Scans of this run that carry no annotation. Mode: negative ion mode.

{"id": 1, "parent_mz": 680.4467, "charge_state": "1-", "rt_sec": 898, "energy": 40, "m_z": [51.9204, 59.0140, 65.0282, 237.7682, 281.2491, 282.2529, 471.5537, 680.4459], "rel_int": [0.050, 0.201, 0.053, 0.063, 0.769, 0.157, 0.071, 1.000]}

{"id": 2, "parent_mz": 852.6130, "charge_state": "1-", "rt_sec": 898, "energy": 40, "m_z": [78.9593, 281.2500, 290.1378, 302.2664, 302.3055, 331.2648, 506.3262, 556.3397, 608.3717, 683.4600], "rel_int": [0.202, 0.928, 0.069, 0.108, 0.181, 0.958, 1.000, 0.155, 0.085, 0.061]}

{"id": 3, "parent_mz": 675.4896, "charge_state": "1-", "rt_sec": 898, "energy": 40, "m_z": [281.2135, 281.2493, 302.2935, 411.3300, 508.7957], "rel_int": [0.043, 1.000, 0.114, 0.026, 0.028]}

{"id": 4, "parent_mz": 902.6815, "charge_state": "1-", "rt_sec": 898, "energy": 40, "m_z": [93.0188, 94.9704, 164.8089, 174.9737, 281.2501, 282.2540, 367.9222, 537.7721, 902.6815], "rel_int": [0.050, 0.055, 0.048, 0.052, 0.919, 0.145, 0.054, 0.056, 1.000]}

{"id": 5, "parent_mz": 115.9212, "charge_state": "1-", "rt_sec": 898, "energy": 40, "m_z": [99.9261, 100.9263, 115.9210], "rel_int": [0.394, 0.013, 1.000]}

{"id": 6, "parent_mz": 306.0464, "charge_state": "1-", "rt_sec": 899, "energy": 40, "m_z": [131.0142, 174.0242, 175.0215, 215.8618, 288.0342, 302.2738, 306.0438], "rel_int": [0.283, 0.810, 0.500, 0.199, 1.000, 0.221, 0.256]}

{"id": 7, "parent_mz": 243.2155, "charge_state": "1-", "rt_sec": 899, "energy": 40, "m_z": [64.9536, 94.9538, 110.1353, 121.0116, 141.9288, 142.9254, 227.1838, 243.2155], "rel_int": [0.030, 0.027, 0.027, 0.026, 0.227, 0.438, 0.088, 1.000]}

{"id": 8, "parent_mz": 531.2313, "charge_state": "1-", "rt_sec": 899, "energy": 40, "m_z": [131.1357, 175.0211, 268.9448, 302.3023], "rel_int": [0.580, 1.000, 0.797, 0.731]}

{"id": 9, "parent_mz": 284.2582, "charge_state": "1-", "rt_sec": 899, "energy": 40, "m_z": [71.0640, 99.0640, 124.1189, 267.7235, 284.2589], "rel_int": [0.011, 0.010, 0.009, 0.010, 1.000]}

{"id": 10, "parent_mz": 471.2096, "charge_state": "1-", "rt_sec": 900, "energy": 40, "m_z": [136.1612, 152.9687, 169.0814, 208.9769, 210.9560, 212.9353, 226.9873, 244.9978, 258.9394, 302.2719, 302.3041, 321.1596, 363.1500, 365.1278, 381.1042, 381.1602, 455.1771, 471.2150], "rel_int": [0.026, 0.031, 0.022, 0.663, 0.374, 0.080, 1.000, 0.032, 0.025, 0.034, 0.046, 0.027, 0.324, 0.068, 0.036, 0.884, 0.092, 0.212]}

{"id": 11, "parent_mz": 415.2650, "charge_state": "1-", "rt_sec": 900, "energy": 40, "m_z": [52.9021, 84.9811, 132.0133, 133.0097, 168.9641, 169.9640, 170.9611, 281.2495, 282.2534], "rel_int": [0.032, 0.035, 0.200, 1.000, 0.073, 0.055, 0.119, 0.746, 0.134]}

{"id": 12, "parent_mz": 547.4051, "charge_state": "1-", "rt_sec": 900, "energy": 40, "m_z": [74.9913, 78.9591, 134.9946, 136.9739, 149.0100, 152.9967, 287.1508, 302.3063, 303.1422, 303.1536, 303.1823, 303.2223, 321.1938, 377.2040, 531.3732, 547.4051], "rel_int": [0.019, 0.025, 0.062, 0.041, 0.031, 0.031, 0.084, 0.041, 0.022, 0.015, 0.734, 0.028, 0.066, 0.018, 0.037, 1.000]}

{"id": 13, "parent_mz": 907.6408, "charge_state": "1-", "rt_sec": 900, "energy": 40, "m_z": [87.9251, 91.8670, 154.0264, 302.2706, 302.3134, 363.1496, 378.9520, 381.1598, 625.3845, 758.2260], "rel_int": [0.091, 0.087, 0.098, 0.265, 0.228, 0.363, 0.097, 1.000, 0.798, 0.101]}

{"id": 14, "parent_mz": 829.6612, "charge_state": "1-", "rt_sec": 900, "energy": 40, "m_z": [165.0025, 190.8969, 244.8618, 281.2492, 442.9556, 803.1412], "rel_int": [0.059, 0.049, 0.058, 1.000, 0.048, 0.061]}

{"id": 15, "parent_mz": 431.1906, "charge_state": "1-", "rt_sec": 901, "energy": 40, "m_z": [99.9262, 100.9339, 115.9211, 116.9089, 116.9290, 117.9197, 142.9253, 160.9364, 281.0494, 294.0585, 302.2994, 413.1808, 427.1589, 431.1912], "rel_int": [1.000, 0.032, 0.501, 0.020, 0.806, 0.050, 0.030, 0.035, 0.035, 0.023, 0.025, 0.023, 0.070, 0.617]}

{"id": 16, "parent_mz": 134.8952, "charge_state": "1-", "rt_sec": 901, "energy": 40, "m_z": [99.9263, 117.9192, 134.8951], "rel_int": [0.058, 0.009, 1.000]}

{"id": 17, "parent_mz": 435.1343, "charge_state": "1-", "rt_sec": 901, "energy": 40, "m_z": [78.9593, 99.9261, 152.9965, 177.9043, 178.9113, 233.9126, 235.8914, 235.9271, 236.8625, 237.8708, 238.8788, 248.9371, 265.9388, 275.9577, 387.1145, 405.1232, 420.1101, 435.1342], "rel_int": [0.301, 0.063, 0.494, 0.035, 0.034, 0.135, 0.038, 0.046, 0.067, 0.200, 0.040, 0.055, 0.191, 0.034, 0.052, 0.154, 0.040, 1.000]}

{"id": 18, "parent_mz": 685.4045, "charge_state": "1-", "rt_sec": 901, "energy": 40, "m_z": [186.9981, 210.9563, 224.7963, 302.2800, 331.2666, 363.1501, 365.1275, 374.7447, 381.1606, 423.1165, 441.1263, 503.0885, 625.3823], "rel_int": [0.039, 0.062, 0.040, 0.065, 0.117, 0.388, 0.112, 0.047, 1.000, 0.068, 0.097, 0.045, 0.641]}

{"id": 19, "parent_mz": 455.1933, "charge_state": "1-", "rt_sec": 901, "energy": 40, "m_z": [53.0220, 59.0141, 99.9262, 115.9209, 116.9294, 126.9310, 142.9254, 158.9207, 172.9549, 209.0894, 302.2668, 302.3015, 328.3876, 455.1929], "rel_int": [0.057, 0.384, 0.570, 0.404, 0.181, 0.220, 0.074, 0.106, 0.108, 0.076, 0.076, 0.139, 0.065, 1.000]}

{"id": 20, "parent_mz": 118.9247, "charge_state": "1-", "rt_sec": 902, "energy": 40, "m_z": [99.9258, 101.9243, 101.9310, 102.9310, 118.9248], "rel_int": [0.018, 0.058, 0.014, 0.015, 1.000]}

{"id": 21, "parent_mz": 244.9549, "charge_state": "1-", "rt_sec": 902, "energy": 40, "m_z": [141.9286, 142.9254, 143.9258, 244.9554], "rel_int": [0.021, 1.000, 0.072, 0.463]}

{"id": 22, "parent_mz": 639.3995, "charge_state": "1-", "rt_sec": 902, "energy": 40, "m_z": [52.9817, 54.8937, 75.0485, 107.9324, 224.9731, 302.2926, 363.1496, 377.1698, 379.1438, 381.1581, 395.1758, 639.3980], "rel_int": [0.029, 0.032, 0.027, 0.027, 0.040, 0.035, 0.373, 0.036, 0.034, 0.040, 1.000, 0.333]}

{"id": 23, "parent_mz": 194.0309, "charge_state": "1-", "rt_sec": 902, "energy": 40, "m_z": [59.0143, 67.9588, 130.0179, 131.0142, 132.0134, 133.0088, 134.0561, 169.0581, 174.0258, 176.0209], "rel_int": [0.311, 0.291, 1.000, 0.530, 0.418, 0.363, 0.308, 0.290, 0.368, 0.505]}

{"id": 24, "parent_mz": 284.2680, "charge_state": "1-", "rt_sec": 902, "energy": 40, "m_z": [50.3900, 122.7038, 128.7662, 129.2836, 266.9924, 284.2682], "rel_int": [0.035, 0.045, 0.044, 0.039, 0.051, 1.000]}

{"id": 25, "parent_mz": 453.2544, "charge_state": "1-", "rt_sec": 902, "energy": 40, "m_z": [59.0141, 65.8951, 66.0092, 79.9577, 96.9605, 149.0103, 349.0428, 393.2346], "rel_int": [1.000, 0.033, 0.026, 0.090, 0.568, 0.060, 0.032, 0.161]}

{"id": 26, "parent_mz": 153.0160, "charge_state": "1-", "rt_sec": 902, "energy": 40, "m_z": [78.9593, 133.0097, 153.0161], "rel_int": [0.049, 1.000, 0.188]}

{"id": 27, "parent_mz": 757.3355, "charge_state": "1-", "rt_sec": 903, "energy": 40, "m_z": [115.9211, 122.0894, 130.9444, 302.2893, 309.2821, 312.6893, 736.2912], "rel_int": [1.000, 0.084, 0.538, 0.153, 0.101, 0.105, 0.108]}

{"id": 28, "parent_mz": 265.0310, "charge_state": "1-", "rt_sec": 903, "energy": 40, "m_z": [96.9604, 111.0801, 122.8883, 131.0143, 133.0096, 134.0086, 208.0122, 221.0247, 265.0321], "rel_int": [0.287, 0.092, 0.086, 0.210, 1.000, 0.083, 0.094, 0.165, 0.213]}

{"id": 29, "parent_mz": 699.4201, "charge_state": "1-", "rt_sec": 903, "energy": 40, "m_z": [80.9090, 142.9604, 184.1704, 363.1473, 395.1749, 423.1155, 455.1428, 639.3971], "rel_int": [0.486, 0.480, 0.457, 0.832, 1.000, 0.771, 0.605, 0.939]}

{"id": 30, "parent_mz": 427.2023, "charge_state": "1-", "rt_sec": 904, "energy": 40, "m_z": [75.9904, 81.8926, 154.9480, 166.1436, 168.9634, 182.9793, 200.9879, 224.9711, 260.2769, 302.2769, 363.1466, 395.1722, 411.1663, 427.2026], "rel_int": [0.039, 0.044, 0.044, 0.042, 0.483, 1.000, 0.045, 0.056, 0.041, 0.063, 0.121, 0.209, 0.068, 0.328]}

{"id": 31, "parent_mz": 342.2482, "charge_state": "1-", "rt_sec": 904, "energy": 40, "m_z": [59.0037, 62.9305, 149.1463, 177.9036, 299.6722, 302.2823], "rel_int": [0.349, 0.320, 0.419, 0.559, 0.378, 1.000]}

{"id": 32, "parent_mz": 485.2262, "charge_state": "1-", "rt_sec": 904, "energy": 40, "m_z": [129.9250, 208.9772, 224.9718, 241.0028, 363.1483, 395.1773, 485.2267], "rel_int": [0.130, 0.616, 0.273, 0.876, 0.289, 1.000, 0.553]}

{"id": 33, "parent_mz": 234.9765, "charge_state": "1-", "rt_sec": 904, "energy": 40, "m_z": [59.0141, 134.8950, 148.9395, 190.9863, 207.9536, 234.9762], "rel_int": [1.000, 0.021, 0.039, 0.020, 0.051, 0.045]}

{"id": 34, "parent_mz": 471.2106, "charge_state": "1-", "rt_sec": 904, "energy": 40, "m_z": [74.9909, 208.9772, 210.9563, 212.9356, 226.9620, 226.9875, 244.9983, 259.0138, 302.2989, 363.1498, 365.1291, 381.1599, 397.2873, 453.1981, 455.1783, 471.2111], "rel_int": [0.029, 0.684, 0.305, 0.064, 0.036, 1.000, 0.037, 0.023, 0.058, 0.291, 0.091, 0.825, 0.020, 0.023, 0.075, 0.219]}

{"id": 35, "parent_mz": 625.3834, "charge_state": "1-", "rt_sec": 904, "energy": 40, "m_z": [210.9568, 363.1497, 365.1297, 381.1603, 625.3836], "rel_int": [0.072, 0.327, 0.082, 1.000, 0.218]}

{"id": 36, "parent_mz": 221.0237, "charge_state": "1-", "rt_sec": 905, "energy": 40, "m_z": [89.0024, 168.0627, 221.0240], "rel_int": [0.079, 0.033, 1.000]}

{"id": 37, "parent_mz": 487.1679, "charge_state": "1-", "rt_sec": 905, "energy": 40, "m_z": [69.9468, 96.8961, 119.0292, 123.8461, 157.2023, 210.9751, 234.0885, 243.0013, 359.8669, 455.1390, 487.1678], "rel_int": [0.095, 0.127, 0.109, 0.104, 0.110, 0.109, 0.111, 0.126, 0.111, 0.210, 1.000]}

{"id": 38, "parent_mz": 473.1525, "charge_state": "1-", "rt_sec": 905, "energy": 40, "m_z": [71.8900, 74.9106, 159.1835, 210.9744, 226.9882, 228.9305, 228.9861, 270.9225, 334.7057, 363.1485, 382.1609, 383.1597, 423.1181, 437.4797, 441.1230, 455.1411, 459.1346, 473.1505], "rel_int": [0.061, 0.063, 0.073, 0.162, 0.099, 0.240, 0.246, 0.067, 0.071, 0.083, 0.086, 0.334, 0.141, 0.071, 0.099, 0.091, 0.091, 1.000]}

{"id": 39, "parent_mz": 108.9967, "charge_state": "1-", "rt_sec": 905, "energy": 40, "m_z": [56.9688, 60.9753, 76.9703, 94.9811, 108.9965], "rel_int": [0.038, 0.086, 1.000, 0.299, 0.333]}

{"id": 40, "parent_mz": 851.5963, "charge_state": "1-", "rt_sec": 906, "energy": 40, "m_z": [128.0354, 302.2678, 302.3076, 363.1510, 482.5500, 591.3412, 607.3720, 851.5909], "rel_int": [0.194, 0.406, 0.492, 0.414, 0.197, 0.391, 1.000, 0.492]}

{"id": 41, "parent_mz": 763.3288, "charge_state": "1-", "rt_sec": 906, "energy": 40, "m_z": [92.0810, 274.8814, 302.3512, 501.0944, 516.2414, 519.1026, 759.0348], "rel_int": [0.127, 1.000, 0.147, 0.368, 0.145, 0.302, 0.137]}

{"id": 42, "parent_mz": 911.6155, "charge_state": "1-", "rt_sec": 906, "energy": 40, "m_z": [66.9343, 113.0794, 135.9529, 137.0683, 286.2973, 302.2981, 460.2845, 607.3707, 851.5835], "rel_int": [0.227, 0.262, 0.234, 0.251, 0.233, 1.000, 0.251, 0.325, 0.350]}

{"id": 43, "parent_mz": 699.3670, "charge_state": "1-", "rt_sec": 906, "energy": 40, "m_z": [255.2340, 302.3056, 395.1768, 455.1417, 699.3675], "rel_int": [0.133, 0.154, 0.174, 0.279, 1.000]}

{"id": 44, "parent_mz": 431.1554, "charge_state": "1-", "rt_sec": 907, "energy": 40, "m_z": [59.0139, 99.9260, 116.9290, 142.9251, 160.9361, 174.9527, 302.2989, 343.1407, 370.9850, 387.1487, 411.1291, 431.1544], "rel_int": [0.120, 0.122, 0.915, 0.789, 1.000, 0.116, 0.260, 0.273, 0.097, 0.323, 0.090, 0.451]}

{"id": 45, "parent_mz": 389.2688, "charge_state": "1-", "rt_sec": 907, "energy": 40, "m_z": [59.0138, 94.0993, 97.0553, 144.0333, 145.0295, 175.1547, 190.2154, 202.9777, 209.8353, 302.3046, 307.2655, 389.2669], "rel_int": [0.203, 0.088, 0.098, 0.158, 0.762, 0.103, 0.099, 0.091, 0.103, 0.156, 1.000, 0.348]}

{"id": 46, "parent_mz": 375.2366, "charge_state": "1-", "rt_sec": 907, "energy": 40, "m_z": [130.0175, 131.0142, 158.1835, 263.7877, 265.8242, 302.2864], "rel_int": [0.145, 1.000, 0.092, 0.093, 0.072, 0.333]}

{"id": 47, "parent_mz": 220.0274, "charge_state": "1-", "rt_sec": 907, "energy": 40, "m_z": [73.0757, 88.0059, 89.0025, 140.9360, 143.9259, 220.0273], "rel_int": [0.037, 0.065, 0.085, 0.026, 0.056, 1.000]}

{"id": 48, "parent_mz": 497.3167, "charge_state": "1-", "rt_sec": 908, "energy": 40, "m_z": [50.9520, 96.9604, 258.8778, 302.2746, 302.3090, 497.3151], "rel_int": [0.094, 0.503, 0.104, 0.128, 0.209, 1.000]}

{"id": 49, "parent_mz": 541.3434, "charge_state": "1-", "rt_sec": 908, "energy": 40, "m_z": [59.0791, 69.9538, 91.0779, 96.9604, 101.1387, 112.0341, 302.2682, 302.3091, 331.1688, 541.3457], "rel_int": [0.113, 0.127, 0.121, 0.599, 0.147, 0.106, 0.232, 0.363, 0.130, 1.000]}

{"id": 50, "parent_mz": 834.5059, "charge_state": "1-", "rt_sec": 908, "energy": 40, "m_z": [59.0141, 68.0228, 78.9594, 81.1013, 107.0876, 131.9193, 152.9967, 255.2353, 283.2641, 302.2961, 327.2318, 419.2559, 510.7771, 641.9973, 747.4872], "rel_int": [0.280, 0.163, 1.000, 0.172, 0.161, 0.162, 0.396, 0.249, 0.734, 0.748, 0.895, 0.353, 0.208, 0.193, 0.226]}

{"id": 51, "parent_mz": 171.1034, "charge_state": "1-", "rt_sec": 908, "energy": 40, "m_z": [140.9010, 171.1033], "rel_int": [0.131, 1.000]}

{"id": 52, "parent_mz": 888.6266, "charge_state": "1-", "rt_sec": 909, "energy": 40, "m_z": [80.9987, 96.9605, 101.0453, 103.9108, 115.9212, 302.2724, 302.3102, 725.5506, 754.8499, 813.2495, 888.6176], "rel_int": [0.215, 0.855, 0.208, 0.239, 0.243, 0.507, 0.465, 0.334, 0.238, 0.289, 1.000]}

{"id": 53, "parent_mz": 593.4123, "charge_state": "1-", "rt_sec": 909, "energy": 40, "m_z": [188.9097, 302.2940, 560.3522], "rel_int": [0.552, 1.000, 0.625]}

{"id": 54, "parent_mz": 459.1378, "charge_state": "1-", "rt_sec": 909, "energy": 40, "m_z": [51.0320, 116.9301, 214.9142, 270.9217, 417.0824, 423.1136, 426.4453, 441.1229, 459.1380], "rel_int": [0.111, 0.118, 0.365, 0.166, 0.135, 0.160, 0.133, 0.185, 1.000]}

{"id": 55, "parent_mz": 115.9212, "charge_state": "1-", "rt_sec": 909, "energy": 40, "m_z": [99.9261, 100.9263, 115.9210], "rel_int": [0.405, 0.012, 1.000]}

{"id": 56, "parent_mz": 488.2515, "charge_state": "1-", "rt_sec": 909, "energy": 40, "m_z": [130.0179, 131.0141, 156.1132, 215.0841, 302.2760, 302.3097, 356.2293, 356.7358, 357.2271, 444.2426, 470.2331, 488.2495], "rel_int": [0.427, 0.368, 0.167, 0.145, 0.217, 0.182, 0.161, 0.149, 0.153, 0.395, 0.195, 1.000]}

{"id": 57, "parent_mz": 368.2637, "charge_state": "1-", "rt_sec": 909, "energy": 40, "m_z": [302.2766, 302.3187, 325.1446, 342.3836, 353.1376, 362.7123], "rel_int": [1.000, 0.506, 0.280, 0.294, 0.359, 0.302]}

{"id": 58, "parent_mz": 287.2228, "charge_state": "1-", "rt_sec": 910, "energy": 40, "m_z": [54.1004, 63.1554, 63.9205, 74.3962, 83.5632, 98.3270, 185.9952], "rel_int": [0.920, 0.781, 0.783, 0.958, 0.896, 1.000, 0.952]}

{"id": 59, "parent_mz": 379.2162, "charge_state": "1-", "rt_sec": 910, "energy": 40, "m_z": [94.0065, 133.0099, 134.9934, 145.9561, 188.8460, 308.9680, 359.2252], "rel_int": [0.239, 1.000, 0.830, 0.280, 0.276, 0.312, 0.383]}

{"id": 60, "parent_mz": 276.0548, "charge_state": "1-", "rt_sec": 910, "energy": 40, "m_z": [130.0178, 131.0142, 144.0333, 145.0299, 276.0546], "rel_int": [0.929, 1.000, 0.398, 0.355, 0.330]}

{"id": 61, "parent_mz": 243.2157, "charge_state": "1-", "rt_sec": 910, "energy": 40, "m_z": [55.9626, 89.0434, 101.0430, 101.1402, 137.9401, 140.9313, 141.9289, 142.9255, 182.0007, 199.8516, 211.1523, 221.9250, 227.1839, 243.2156], "rel_int": [0.009, 0.024, 0.014, 0.011, 0.010, 0.017, 0.086, 0.180, 0.012, 0.012, 0.017, 0.010, 0.130, 1.000]}

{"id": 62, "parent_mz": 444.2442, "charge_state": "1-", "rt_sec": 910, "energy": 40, "m_z": [116.9291, 174.9521, 200.8585, 444.2448], "rel_int": [0.055, 0.052, 0.047, 1.000]}

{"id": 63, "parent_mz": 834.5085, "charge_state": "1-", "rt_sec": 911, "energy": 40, "m_z": [59.0142, 78.9593, 152.9962, 180.7842, 233.0954, 281.2484, 283.2674, 327.2333, 419.2586, 707.4027, 747.4923], "rel_int": [0.318, 0.855, 0.472, 0.203, 0.183, 0.217, 1.000, 0.565, 0.329, 0.218, 0.203]}

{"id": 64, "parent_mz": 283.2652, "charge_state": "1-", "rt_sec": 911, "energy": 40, "m_z": [70.8154, 283.2650], "rel_int": [0.010, 1.000]}

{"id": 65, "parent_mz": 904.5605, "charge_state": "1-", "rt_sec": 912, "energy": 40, "m_z": [78.9595, 101.9368, 115.9209, 135.0658, 172.9607, 195.1996, 255.2328, 275.7633, 288.2188, 322.9661, 830.5233], "rel_int": [0.626, 0.474, 0.841, 0.623, 0.643, 0.605, 0.670, 0.700, 0.672, 0.539, 1.000]}

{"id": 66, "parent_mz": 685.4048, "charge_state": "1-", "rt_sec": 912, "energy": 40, "m_z": [73.0804, 210.9566, 270.9246, 302.2959, 363.1495, 365.1282, 381.1602, 417.9132, 423.1137, 441.1263, 459.1355, 625.2740, 625.3811], "rel_int": [0.024, 0.037, 0.036, 0.044, 0.365, 0.062, 1.000, 0.032, 0.070, 0.081, 0.053, 0.046, 0.561]}

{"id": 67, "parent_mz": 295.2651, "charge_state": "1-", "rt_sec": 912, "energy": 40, "m_z": [73.8155, 295.2648], "rel_int": [0.012, 1.000]}

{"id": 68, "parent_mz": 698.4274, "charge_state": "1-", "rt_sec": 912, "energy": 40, "m_z": [53.8987, 78.9595, 93.0896, 101.0250, 256.0211, 283.2662, 302.2782, 359.1852, 508.2791, 592.3593, 624.3885, 657.9268], "rel_int": [0.098, 0.208, 0.120, 1.000, 0.125, 0.527, 0.127, 0.133, 0.315, 0.173, 0.256, 0.129]}

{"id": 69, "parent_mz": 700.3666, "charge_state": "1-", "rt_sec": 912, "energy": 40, "m_z": [78.9594, 214.9753, 217.7699, 244.9549, 302.3014, 674.9893, 700.3684], "rel_int": [0.197, 0.151, 0.176, 0.191, 0.403, 0.185, 1.000]}

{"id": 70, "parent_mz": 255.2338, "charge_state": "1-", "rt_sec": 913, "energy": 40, "m_z": [255.1479, 255.2338, 255.3007], "rel_int": [0.007, 1.000, 0.013]}

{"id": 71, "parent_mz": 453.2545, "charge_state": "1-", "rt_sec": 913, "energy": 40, "m_z": [59.0140, 149.0100, 198.7754, 216.1241, 280.0108, 393.2313], "rel_int": [1.000, 0.051, 0.042, 0.040, 0.041, 0.188]}

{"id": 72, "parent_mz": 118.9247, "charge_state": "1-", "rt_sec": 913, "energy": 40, "m_z": [99.9261, 101.9243, 118.9246], "rel_int": [0.017, 0.029, 1.000]}

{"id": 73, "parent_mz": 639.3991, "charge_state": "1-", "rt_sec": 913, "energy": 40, "m_z": [74.9024, 224.9742, 250.0117, 302.2939, 363.1500, 379.1443, 395.1756, 545.0250, 616.6092, 639.3958], "rel_int": [0.029, 0.040, 0.027, 0.120, 0.327, 0.059, 1.000, 0.034, 0.034, 0.316]}

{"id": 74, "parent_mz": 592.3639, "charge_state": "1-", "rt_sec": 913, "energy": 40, "m_z": [53.9117, 57.8963, 78.9588, 101.0247, 129.0562, 195.8578, 242.9079, 283.2659, 302.2805, 374.6787, 480.3075], "rel_int": [0.314, 0.358, 0.466, 0.975, 1.000, 0.432, 0.345, 0.812, 0.473, 0.389, 0.384]}

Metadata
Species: Mus musculus
Mass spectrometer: Thermo Q Exactive HF hybrid Orbitrap
Material: anterior cingulate cortex
Genotype: Shank3b knockout
Sample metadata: chromatography: Reversed phase; Thermo Hypersil GOLD aQ (100 x 2.1mm,1.9um); treatment: KO; sample source: Anterior Cingulate Cortex
Project: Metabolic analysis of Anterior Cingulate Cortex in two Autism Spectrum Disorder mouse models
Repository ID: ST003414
